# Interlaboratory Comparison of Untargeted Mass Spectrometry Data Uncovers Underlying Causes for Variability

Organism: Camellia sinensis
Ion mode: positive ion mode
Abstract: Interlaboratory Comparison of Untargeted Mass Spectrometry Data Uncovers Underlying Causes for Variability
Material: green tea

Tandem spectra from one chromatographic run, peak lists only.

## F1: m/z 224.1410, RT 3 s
Top (over 70%): 165.0557
High (30 to 70%): 93.0699
Mid (10 to 30%): 79.0550, 121.0648, 166.0575
Low (up to 10%): 58.0649, 97.9687, 101.9513, 119.0479, 122.0676, 138.9712, 141.9581, 142.9778, 153.9116, 165.9138, 167.9108, 168.9470

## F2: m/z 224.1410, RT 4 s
Top (over 70%): 165.0554
Mid (10 to 30%): 93.0703, 121.0653
Low (up to 10%): 79.0543, 97.9690, 101.9498, 137.9661, 141.9594, 153.9132, 166.0584, 167.9105

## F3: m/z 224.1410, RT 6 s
Top (over 70%): 165.0549
High (30 to 70%): 93.0709
Mid (10 to 30%): 97.9695, 101.9494, 121.0652, 166.0586
Low (up to 10%): 79.0543, 94.0738, 119.0490, 138.9734, 141.9575, 167.9134, 182.9635

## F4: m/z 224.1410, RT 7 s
Top (over 70%): 165.0555
Mid (10 to 30%): 79.0545, 93.0704, 97.9698, 121.0659
Low (up to 10%): 58.0628, 60.0806, 101.9496, 141.9363, 141.9591, 166.0587, 167.9109, 167.9230, 182.9615

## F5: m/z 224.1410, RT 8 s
Top (over 70%): 165.0545
Mid (10 to 30%): 93.0703, 121.0653
Low (up to 10%): 79.0546, 94.0733, 97.9689, 101.9501, 141.9581, 153.9125, 166.0591, 167.9116, 182.9628

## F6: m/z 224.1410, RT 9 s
Top (over 70%): 165.0548
High (30 to 70%): 93.0702
Mid (10 to 30%): 97.9689, 101.9497, 121.0656, 166.0592
Low (up to 10%): 60.0812, 79.0541, 122.0669, 141.9586, 153.9138, 167.9137

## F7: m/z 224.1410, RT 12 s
Top (over 70%): 165.0555
Mid (10 to 30%): 93.0708, 121.0649, 166.0589
Low (up to 10%): 79.0557, 97.9688, 101.9519, 122.0667, 137.9633, 141.9566, 167.9132

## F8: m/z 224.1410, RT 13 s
Top (over 70%): 165.0550
Mid (10 to 30%): 93.0697, 97.9680, 121.0655, 166.0576
Low (up to 10%): 79.0538, 101.9520, 119.0507, 138.9693, 141.9594, 165.9123, 167.9124, 182.9654

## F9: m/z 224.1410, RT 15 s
Top (over 70%): 165.0548
Mid (10 to 30%): 93.0703, 121.0656
Low (up to 10%): 79.0546, 97.9692, 101.9499, 119.0493, 122.0690, 141.9572, 166.0614, 167.9106

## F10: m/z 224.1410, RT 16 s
Top (over 70%): 165.0550
Mid (10 to 30%): 93.0701, 121.0652
Low (up to 10%): 79.0533, 97.9692, 101.9527, 119.0496, 122.0661, 138.9706, 141.9587, 166.0587, 167.9097

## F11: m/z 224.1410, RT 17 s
Top (over 70%): 165.0548
High (30 to 70%): 93.0699, 121.0647
Mid (10 to 30%): 97.9694, 166.0592
Low (up to 10%): 79.0547, 101.9498, 119.0495, 141.9340, 141.9596, 167.9128

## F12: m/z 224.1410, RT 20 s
Top (over 70%): 165.0553
Mid (10 to 30%): 93.0708, 121.0642
Low (up to 10%): 79.0537, 97.9682, 101.9525, 119.0493, 141.9599, 166.0593, 167.9130, 182.9624

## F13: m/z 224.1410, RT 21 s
Top (over 70%): 165.0551
High (30 to 70%): 121.0650
Mid (10 to 30%): 93.0701, 166.0585
Low (up to 10%): 79.0541, 91.0560, 94.0717, 97.9701, 101.9499, 122.0676, 141.9336, 165.9111, 167.9155, 182.9635

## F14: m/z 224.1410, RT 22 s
Top (over 70%): 165.0549
High (30 to 70%): 93.0704
Mid (10 to 30%): 121.0648, 146.9970, 166.9581
Low (up to 10%): 58.0661, 60.0812, 79.0538, 91.0561, 97.9690, 101.9507, 119.0502, 120.9541, 138.9704, 144.9398, 161.9815, 163.9809, 166.0586, 182.9617, 183.9600

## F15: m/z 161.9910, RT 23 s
Top (over 70%): 82.0139
Mid (10 to 30%): 83.0155, 84.0117
Low (up to 10%): 84.9606, 100.0267

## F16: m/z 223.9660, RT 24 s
Top (over 70%): 165.0557
Mid (10 to 30%): 93.0702, 101.9499, 121.0646, 166.9595
Low (up to 10%): 58.0635, 60.0814, 79.0549, 91.0532, 94.0726, 97.9691, 119.0488, 120.9537, 137.9641, 140.9669, 141.9583, 148.9452, 163.9753, 163.9876, 166.0586, 167.9138

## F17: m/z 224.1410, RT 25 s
Top (over 70%): 90.9770, 165.0550
High (30 to 70%): 93.0703, 121.0648
Mid (10 to 30%): 79.0541, 158.9635
Low (up to 10%): 58.0650, 94.0738, 97.9704, 119.0505, 166.0599

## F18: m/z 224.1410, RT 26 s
Top (over 70%): 165.0547
Mid (10 to 30%): 93.0696, 121.0642, 166.0553
Low (up to 10%): 58.0656, 60.0788, 79.0550, 93.0792, 97.9692, 101.9486, 119.0479, 122.0688, 138.9684, 153.0438, 167.9140, 183.0502

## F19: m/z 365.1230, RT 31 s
Top (over 70%): 203.0542
High (30 to 70%): 185.0390
Mid (10 to 30%): 150.9500, 160.9890, 185.0505, 202.1438, 218.9752, 246.0556
Low (up to 10%): 118.0849, 140.9832, 181.9654, 186.0420, 192.9627, 202.9794, 203.9592, 204.0564, 216.9839, 225.0150, 235.9973, 246.9656, 253.0243, 272.0617, 275.0705, 286.9864, 290.9840, 305.8933, 306.1387, 349.0681

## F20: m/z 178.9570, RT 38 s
Top (over 70%): 97.9698, 107.0009, 139.0005
High (30 to 70%): 97.9938, 116.0052, 134.9564
Mid (10 to 30%): 76.9976, 84.9603, 90.9810, 107.9996, 120.9923, 140.9997, 141.9581
Low (up to 10%): 79.0220, 86.0072, 95.9757, 98.9625, 100.9333, 108.9954, 113.9634, 117.0041, 133.0016, 133.9497, 137.0011, 140.9421, 140.9592, 159.0154, 162.9744

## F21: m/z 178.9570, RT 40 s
Top (over 70%): 97.9693, 107.0018, 134.9568, 139.0010
High (30 to 70%): 97.9953, 116.0048, 141.9595
Mid (10 to 30%): 76.9986, 84.9601, 107.9998, 120.9902, 136.9550, 141.0027
Low (up to 10%): 61.0105, 79.0196, 86.0011, 90.9793, 95.9744, 98.9622, 108.9960, 117.0030, 118.0024, 132.9419, 133.9480, 135.9561, 137.9416, 138.0027, 140.9477

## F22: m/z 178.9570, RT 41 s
Top (over 70%): 134.9563, 139.0010
High (30 to 70%): 97.9693, 107.0006, 116.0074, 141.9587
Mid (10 to 30%): 76.9988, 79.0144, 84.9608, 86.0054, 90.9786, 97.9967, 99.9901, 100.9310, 108.0018, 113.9650, 120.9907, 141.0012, 162.9778
Low (up to 10%): 61.0124, 98.9606, 98.9935, 108.9964, 118.0003, 132.9408, 133.9500, 139.9901, 140.9431

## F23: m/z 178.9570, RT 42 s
Top (over 70%): 97.9696, 106.9998, 116.0048, 134.9572, 139.0018
High (30 to 70%): 97.9946, 141.9599
Mid (10 to 30%): 84.9596, 86.0040, 98.9930, 108.9980, 113.9653, 120.9876, 132.9389, 136.9508, 140.9990
Low (up to 10%): 95.9744, 98.9615, 100.9335, 101.9221, 107.9997, 139.9709, 140.9433, 140.9576, 153.0954, 157.0096, 159.9605, 162.9726

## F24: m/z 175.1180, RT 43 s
Top (over 70%): 107.0003, 158.0820
High (30 to 70%): 97.9951, 116.0058
Mid (10 to 30%): 76.9991, 84.0457, 86.0031, 129.1020, 130.0493, 134.9568, 137.0043
Low (up to 10%): 79.0210, 85.0283, 107.9974, 117.0035, 133.9268, 133.9490, 138.0017, 158.9543, 159.0841

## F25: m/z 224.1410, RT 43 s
Top (over 70%): 165.0553
Mid (10 to 30%): 93.0701, 121.0657, 165.0171
Low (up to 10%): 79.0542, 91.0556, 100.9924, 119.0479, 145.0170, 148.9572, 150.9527, 153.9119, 166.0593, 209.0387

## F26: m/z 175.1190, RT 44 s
Top (over 70%): 106.9998, 116.0059
High (30 to 70%): 97.9950, 137.0033
Mid (10 to 30%): 117.0043, 134.9554
Low (up to 10%): 61.0088, 67.9939, 76.9982, 84.0446, 86.0038, 98.9894, 99.9940, 107.9976, 108.9965, 116.9670, 117.9996, 132.9420, 133.9277, 133.9500, 134.9786, 138.0014, 146.0067, 158.0760, 158.0878, 158.9602

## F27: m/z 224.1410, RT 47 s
Top (over 70%): 165.0556
High (30 to 70%): 93.0700, 121.0662
Mid (10 to 30%): 79.0549, 133.9490, 146.9953, 150.9506, 153.9118, 166.0559
Low (up to 10%): 58.0649, 60.0817, 77.0390, 97.9692, 101.9226, 101.9444, 101.9536, 118.9225, 119.0509, 122.0675, 134.9570, 142.9534, 145.0152, 148.9573, 165.0166, 167.0659, 176.9623, 178.9465, 185.9206

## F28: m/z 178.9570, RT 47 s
Top (over 70%): 97.9690, 139.0012
High (30 to 70%): 97.9940, 107.0001, 116.0048, 134.9573, 141.9589
Mid (10 to 30%): 79.0200, 84.9598, 86.0039, 98.9615, 120.9913, 140.9982
Low (up to 10%): 76.9980, 95.9721, 98.9937, 100.9325, 101.9513, 106.9912, 107.9963, 108.9926, 113.9651, 116.9673, 123.9754, 135.9607, 140.0003, 144.9901, 162.9766

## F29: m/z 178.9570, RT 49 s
Top (over 70%): 97.9691, 139.0010
High (30 to 70%): 107.0005, 116.0063, 141.9592
Mid (10 to 30%): 84.9605, 97.9953, 120.9895, 134.9559, 140.9995
Low (up to 10%): 61.0120, 67.9916, 79.0212, 86.0034, 90.9790, 95.9773, 98.9614, 99.9879, 100.9313, 108.0000, 108.9874, 108.9953, 113.9653, 117.0023, 137.9520, 139.9655, 140.0011, 157.0088

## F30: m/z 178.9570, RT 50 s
Top (over 70%): 97.9685, 139.0009
High (30 to 70%): 107.0011, 116.0054, 141.9586
Mid (10 to 30%): 84.9604, 95.9740, 97.9943, 120.9905, 134.9583
Low (up to 10%): 79.0206, 86.0044, 98.9620, 98.9832, 99.9901, 100.9309, 108.9975, 111.0454, 113.9624, 116.9686, 117.0033, 118.0875, 134.9459, 137.9681, 140.9979, 150.9512, 157.0110, 162.9752

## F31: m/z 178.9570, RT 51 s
Top (over 70%): 97.9695, 139.0007
High (30 to 70%): 107.0005, 116.0057, 134.9563, 141.9590
Mid (10 to 30%): 97.9954, 120.9913
Low (up to 10%): 61.0129, 76.9990, 79.0225, 84.9606, 86.0063, 90.9804, 95.9737, 96.9740, 98.9630, 98.9882, 100.9344, 107.9960, 111.0435, 113.9651, 118.9258, 136.9990, 140.9933, 141.0061, 157.0121, 159.9627

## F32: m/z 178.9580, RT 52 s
Top (over 70%): 97.9691, 139.0014
High (30 to 70%): 107.0005, 116.0062, 141.9601
Mid (10 to 30%): 84.9614, 97.9951, 120.9902, 134.9572
Low (up to 10%): 76.9976, 86.0052, 95.9732, 98.9629, 98.9941, 99.9915, 100.9329, 101.9492, 108.0027, 113.9647, 141.0001, 162.9742

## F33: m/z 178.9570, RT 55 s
Top (over 70%): 97.9687, 139.0009
High (30 to 70%): 141.9590
Mid (10 to 30%): 95.9722, 97.9945, 107.0005, 116.0072, 120.9904, 134.9563
Low (up to 10%): 79.0217, 84.9594, 86.0031, 90.9793, 98.9620, 98.9946, 100.9324, 113.9654, 117.0037, 139.9857, 140.9465, 140.9934, 157.0128

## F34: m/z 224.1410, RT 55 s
Top (over 70%): 165.0554
High (30 to 70%): 93.0708
Mid (10 to 30%): 97.9691, 121.0667, 166.0583
Low (up to 10%): 60.0796, 79.0546, 101.9508, 118.9278, 119.0487, 133.9482, 134.9569, 141.9572, 146.9979, 148.9550, 150.9472, 150.9565, 153.9108, 176.9678, 178.9409, 182.9637

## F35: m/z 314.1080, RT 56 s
Top (over 70%): 136.0623
High (30 to 70%): 97.0290
Low (up to 10%): 137.0631, 143.0158, 164.0573, 179.0400, 296.0815

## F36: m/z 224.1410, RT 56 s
Top (over 70%): 165.0554
High (30 to 70%): 93.0714, 121.0649
Mid (10 to 30%): 166.0581
Low (up to 10%): 62.0193, 79.0545, 97.9683, 101.9495, 113.9652, 133.9499, 134.9564, 136.9343, 142.9540, 146.9961, 148.9521, 150.9511, 153.9132, 161.9488

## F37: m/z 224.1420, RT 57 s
Top (over 70%): 165.0553
High (30 to 70%): 93.0703, 121.0648
Mid (10 to 30%): 97.9697
Low (up to 10%): 79.0551, 94.0780, 101.9502, 119.0468, 122.0701, 133.9493, 134.9558, 141.9602, 142.9769, 146.9983, 148.9551, 150.9523, 153.9154, 165.9130, 166.0576, 182.9589, 190.9276

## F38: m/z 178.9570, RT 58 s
Top (over 70%): 97.9690, 139.0009
High (30 to 70%): 107.0015, 116.0057, 141.9589
Mid (10 to 30%): 84.9593, 97.9957, 98.9618, 113.9656, 120.9908, 134.9574
Low (up to 10%): 56.9436, 61.0084, 79.0209, 90.9829, 95.9741, 98.9755, 98.9930, 100.9310, 107.9976, 117.0037, 122.9882, 123.9763, 137.9729, 140.9965, 150.0243, 157.0113, 162.9749

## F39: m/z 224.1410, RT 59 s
Top (over 70%): 165.0559
High (30 to 70%): 93.0704
Mid (10 to 30%): 121.0657, 150.9523
Low (up to 10%): 58.0655, 60.0803, 79.0542, 91.0546, 97.9602, 97.9692, 101.9507, 113.9664, 133.9488, 134.9586, 136.9432, 138.9658, 141.9609, 142.9521, 153.9109, 165.9086, 166.0599, 166.0745, 167.9162, 168.9480, 178.9451, 182.9582, 183.9214, 183.9511

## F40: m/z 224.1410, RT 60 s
Top (over 70%): 165.0552
High (30 to 70%): 93.0707, 121.0654
Low (up to 10%): 62.0173, 79.0539, 97.9696, 101.9186, 101.9504, 119.0476, 122.0698, 134.9584, 141.9320, 141.9598, 142.9507, 146.9959, 150.9524, 153.9121, 166.0596, 167.9124, 178.9458

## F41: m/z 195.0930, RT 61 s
Top (over 70%): 138.0674
High (30 to 70%): 118.9252, 133.9496
Mid (10 to 30%): 134.9560, 136.9317
Low (up to 10%): 72.9378, 79.0234, 105.9178, 110.0713, 113.9419, 113.9649, 115.9387, 135.0445, 135.9424, 139.0694

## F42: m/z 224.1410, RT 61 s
Top (over 70%): 165.0552
High (30 to 70%): 93.0704
Mid (10 to 30%): 121.0657, 150.9513
Low (up to 10%): 77.0378, 79.0532, 97.9683, 101.9506, 113.9650, 118.9242, 119.0490, 133.9502, 137.9661, 138.9538, 138.9706, 141.9573, 148.9534, 153.9114, 165.9121, 166.0569, 167.0621, 167.9140

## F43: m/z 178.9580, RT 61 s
Top (over 70%): 97.9682
High (30 to 70%): 107.0001, 139.0012, 141.9609
Mid (10 to 30%): 84.9595, 95.9747, 97.9943, 116.0059, 120.9888, 134.9564
Low (up to 10%): 56.9417, 76.9992, 79.0225, 86.0061, 90.9814, 98.9607, 99.9957, 100.9378, 108.0032, 108.9956, 113.9646, 118.0876, 136.9312, 136.9527, 136.9989, 137.9624, 139.9635, 157.0094

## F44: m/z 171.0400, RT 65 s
Top (over 70%): 153.0187
High (30 to 70%): 89.9403, 96.9614, 109.0286, 112.9568, 127.0397, 128.9503, 130.9674
Mid (10 to 30%): 81.0334, 107.0141, 125.0243, 154.0224
Low (up to 10%): 71.9296, 72.9373, 97.9626, 110.0327, 113.9637, 129.9528, 131.9292, 131.9707, 135.0072

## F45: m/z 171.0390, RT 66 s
Top (over 70%): 112.9565, 130.9670, 153.0195
High (30 to 70%): 89.9405, 96.9618, 109.0295, 127.0396, 128.9511
Mid (10 to 30%): 81.0345, 107.0140, 113.9625, 125.0242
Low (up to 10%): 71.9301, 72.9374, 87.9447, 89.0720, 97.9626, 110.0327, 110.9626, 111.9847, 129.9563, 131.9296, 131.9716, 135.0069, 154.0216

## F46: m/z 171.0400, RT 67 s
Top (over 70%): 89.9406, 112.9566, 130.9668
High (30 to 70%): 96.9614, 128.9511
Mid (10 to 30%): 71.9277, 107.0114, 109.0284, 127.0392, 153.0189
Low (up to 10%): 71.9362, 72.0445, 72.9373, 81.0337, 89.0718, 90.9414, 97.9636, 113.9604, 125.0236, 126.0284, 129.9548, 131.9317, 131.9756, 154.0217

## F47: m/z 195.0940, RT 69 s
Top (over 70%): 138.0669
High (30 to 70%): 118.9246, 133.9490
Mid (10 to 30%): 113.9636, 134.9551, 135.0447
Low (up to 10%): 72.9385, 79.0226, 94.9689, 100.9152, 110.0713, 115.9391, 136.9324, 139.0690

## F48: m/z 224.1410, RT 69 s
Top (over 70%): 165.0549
Mid (10 to 30%): 79.0550, 93.0703, 121.0664, 141.9586, 166.0602, 178.0717
Low (up to 10%): 58.0653, 60.0810, 97.9706, 101.9490, 119.0494, 133.9500, 141.9337, 147.0051, 148.9542, 163.0010

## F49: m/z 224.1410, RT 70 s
Top (over 70%): 165.0555
Mid (10 to 30%): 93.0698, 121.0648
Low (up to 10%): 79.0540, 97.9711, 101.9518, 150.9524, 165.9075, 166.0567

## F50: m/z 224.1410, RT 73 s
Top (over 70%): 165.0548
Mid (10 to 30%): 93.0705, 97.9686, 121.0651
Low (up to 10%): 79.0541, 101.9501, 141.9363, 141.9572, 145.9307, 165.9642, 166.0582, 167.9115

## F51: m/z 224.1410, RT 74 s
Top (over 70%): 165.0555
High (30 to 70%): 93.0701
Mid (10 to 30%): 97.9690, 121.0653
Low (up to 10%): 58.0648, 79.0535, 91.0553, 94.0728, 101.9500, 113.9652, 119.0494, 133.9538, 141.9613, 146.9975, 150.9517, 166.0605, 182.9636, 190.9344
